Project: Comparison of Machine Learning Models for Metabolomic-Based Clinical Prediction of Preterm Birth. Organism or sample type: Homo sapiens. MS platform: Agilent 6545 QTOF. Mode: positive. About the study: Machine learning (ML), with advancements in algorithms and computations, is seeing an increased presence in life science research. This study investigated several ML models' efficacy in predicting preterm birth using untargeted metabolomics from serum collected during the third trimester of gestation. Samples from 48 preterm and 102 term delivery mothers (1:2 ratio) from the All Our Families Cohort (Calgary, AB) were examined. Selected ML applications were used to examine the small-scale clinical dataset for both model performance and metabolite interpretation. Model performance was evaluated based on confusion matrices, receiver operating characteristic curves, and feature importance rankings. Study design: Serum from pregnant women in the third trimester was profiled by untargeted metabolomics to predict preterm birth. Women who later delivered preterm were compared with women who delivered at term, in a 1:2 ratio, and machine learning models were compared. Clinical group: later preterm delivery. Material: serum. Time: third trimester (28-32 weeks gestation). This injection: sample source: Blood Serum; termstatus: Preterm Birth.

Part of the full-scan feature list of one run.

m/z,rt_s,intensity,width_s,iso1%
107.966,37,4.4e2,7,-
157.083,38,7.3e2,27,-
103.983,45,4.7e2,3,-
121.993,45,8.3e2,2,-
74.032,45,1.0e3,3,-
68.982,45,8.9e2,3,-
74.531,45,8.3e2,3,-
110.008,46,2.1e3,3,-
77.008,46,1.4e3,3,-
128.019,46,1.1e3,3,-
58.997,46,5.9e2,3,-
200.973,46,5.6e2,3,-
308.217,46,4.9e2,5,-
295.149,46,1.1e3,2,-
116.071,46,1.1e3,2,-
133.097,46,8.7e2,2,-
203.222,46,6.2e2,7,-
146.165,47,1.1e3,6,-
310.186,47,7.5e2,2,-
169.094,47,1.3e3,4,-
331.146,47,7.5e2,2,-
204.957,47,7.1e2,2,-
156.077,47,7.0e2,4,-
272.944,47,9.9e2,2,-
288.921,47,9.0e2,2,-
220.934,47,6.5e2,2,-
408.917,47,4.7e2,1,-
243.940,48,5.7e2,3,-
205.154,48,5.1e2,3,-
170.092,48,7.5e2,4,-
212.040,48,7.0e2,4,-
327.051,49,1.8e3,3,-
177.061,49,6.1e2,4,-
235.057,49,5.5e2,1,-
259.064,49,6.7e2,3,-
287.069,49,6.2e2,3,-
355.056,49,4.7e2,3,-
906.823,50,3.2e3,2,11
974.809,50,2.0e3,2,-
446.886,50,1.1e3,2,-
668.868,50,1.1e3,2,-
736.855,50,9.0e2,2,-
804.842,50,7.3e2,2,-
514.873,50,6.6e2,2,-
600.880,50,6.1e2,2,-
174.937,50,5.9e2,3,-
872.828,50,5.5e2,2,-
676.858,50,4.9e2,3,-
582.860,50,4.7e2,2,-
940.815,50,4.6e2,2,-
448.178,50,2.2e3,1,-
378.899,50,1.2e3,3,-
106.951,50,5.6e2,3,-
718.835,50,5.2e2,2,-
650.847,50,5.0e2,2,-
221.018,50,3.1e3,4,-
484.053,50,2.5e3,3,-
454.202,50,1.4e3,1,-
310.912,50,8.1e2,3,-
364.052,50,7.8e2,3,-
552.039,50,7.7e2,2,-
553.167,50,5.4e2,3,-
302.074,50,4.8e2,2,-
620.027,50,4.6e2,2,-
624.845,51,1.9e3,1,-
556.858,51,1.9e3,1,-
420.884,51,3.0e3,2,-
352.896,51,2.8e3,2,-
488.870,51,2.2e3,1,-
284.909,51,9.3e2,2,-
546.829,51,9.0e2,1,-
422.880,51,8.5e2,1,-
354.893,51,8.0e2,2,-
232.896,51,1.2e3,2,-
478.842,51,7.9e2,1,-
412.852,51,7.4e2,2,-
410.855,52,1.0e3,2,-
342.868,52,7.6e2,2,-
344.864,52,4.4e2,2,-
400.826,52,5.7e2,2,-
274.880,52,7.9e2,2,-
402.823,52,5.1e2,2,-
317.157,53,8.5e2,2,-
206.894,53,1.7e3,3,-
208.891,53,8.8e2,3,-
406.037,53,6.7e2,3,-
266.849,53,5.4e2,2,-
264.851,53,6.6e2,2,-
383.115,54,1.4e3,7,-
164.029,54,4.8e2,8,-
372.736,55,1.0e3,4,-
430.695,55,8.6e2,3,-
129.102,55,8.5e2,6,-
193.154,55,7.7e2,2,-
432.692,55,7.3e2,3,-
316.775,55,7.1e2,4,-
312.781,55,6.6e2,4,-
189.134,55,5.3e2,2,-
370.740,55,5.3e2,3,-
490.651,55,5.0e2,3,-
488.653,55,4.7e2,3,-
219.026,55,1.1e3,5,-
96.922,55,9.2e2,7,-
318.968,55,8.0e2,6,-
152.022,55,7.3e2,4,-
60.055,55,4.9e2,9,-
254.823,55,1.9e3,4,-
198.862,55,1.4e3,4,-
314.778,55,1.2e3,4,-
258.818,55,1.1e3,4,-
374.733,55,8.1e2,3,-
60.080,55,5.6e2,8,-
455.963,55,5.4e2,5,-
138.906,55,5.1e2,5,-
256.820,56,2.7e3,4,-
196.865,56,1.6e3,4,-
154.058,56,1.1e3,7,-
82.944,56,8.9e2,7,-
156.042,56,5.5e2,7,-
249.107,56,4.7e2,3,-
453.966,56,5.5e2,6,-
378.925,56,5.0e2,5,-
320.966,56,4.9e2,7,-
182.058,56,3.1e3,2,-
203.150,56,1.8e3,2,-
138.053,56,1.7e3,11,-
396.008,56,9.9e2,7,-
279.142,56,5.4e2,2,-
376.927,56,5.3e2,6,-
247.201,57,2.1e3,3,-
275.171,57,1.2e3,6,-
191.040,57,1.1e3,10,-
169.058,57,1.0e3,9,-
398.005,57,7.1e2,7,-
309.177,57,5.0e2,2,-
237.051,57,9.9e2,6,-
305.207,57,6.1e2,4,-
228.171,57,5.7e2,4,-
257.160,57,1.2e3,5,-
100.112,57,1.1e3,7,-
261.011,57,8.6e2,6,-
287.195,57,7.5e2,5,-
332.167,58,2.3e3,3,-
143.117,58,1.3e3,3,-
214.141,58,1.2e3,4,-
247.032,58,4.8e2,5,-
102.091,58,2.5e3,6,-
134.118,58,1.2e3,6,-
204.056,58,1.2e3,10,-
270.957,58,1.1e3,3,-
345.273,58,1.1e3,3,-
301.247,58,7.5e2,4,-
157.097,58,5.3e2,7,-
208.154,58,5.1e2,5,-
365.300,58,4.6e2,4,-
214.072,58,3.3e3,9,-
184.096,58,2.8e3,10,-
276.216,58,2.6e3,4,15
302.130,58,2.3e3,5,17
215.175,58,9.6e2,4,-
215.139,58,7.3e2,7,-
446.175,58,5.6e2,5,-
231.169,58,5.0e2,7,-
176.128,59,1.2e3,7,-
395.302,59,9.4e2,2,-
146.092,59,8.2e2,2,-
186.149,59,8.1e2,7,-
123.117,59,4.7e2,6,-
337.145,59,4.5e2,6,-
204.140,59,4.5e2,5,-
208.069,59,2.2e3,8,-
123.092,59,1.3e3,5,-
218.174,59,9.3e2,6,-
208.094,59,6.8e2,6,-
328.222,59,6.7e2,3,-
198.112,59,6.7e2,6,-
306.151,59,5.6e2,5,-
204.158,59,5.4e2,5,-
138.091,59,4.6e2,2,-
180.101,59,2.2e3,5,-
241.154,59,1.6e3,6,18
176.102,59,4.9e2,7,-
274.089,59,4.8e2,9,-
234.169,59,4.7e2,6,-
148.060,60,9.6e2,10,-
320.157,60,6.5e2,6,-
219.084,60,6.3e2,8,-
216.159,60,6.0e2,8,-
141.069,60,8.7e2,11,-
172.040,60,7.6e2,7,-
291.068,60,4.5e2,8,-
147.076,60,2.3e3,10,-
102.127,60,2.1e3,5,-
174.113,60,8.9e2,10,-
120.065,61,1.4e3,10,-
170.080,61,1.0e3,10,-
90.054,61,5.8e2,10,-
186.112,61,2.2e3,8,-
160.097,61,1.3e3,9,-
152.069,61,9.9e2,8,-
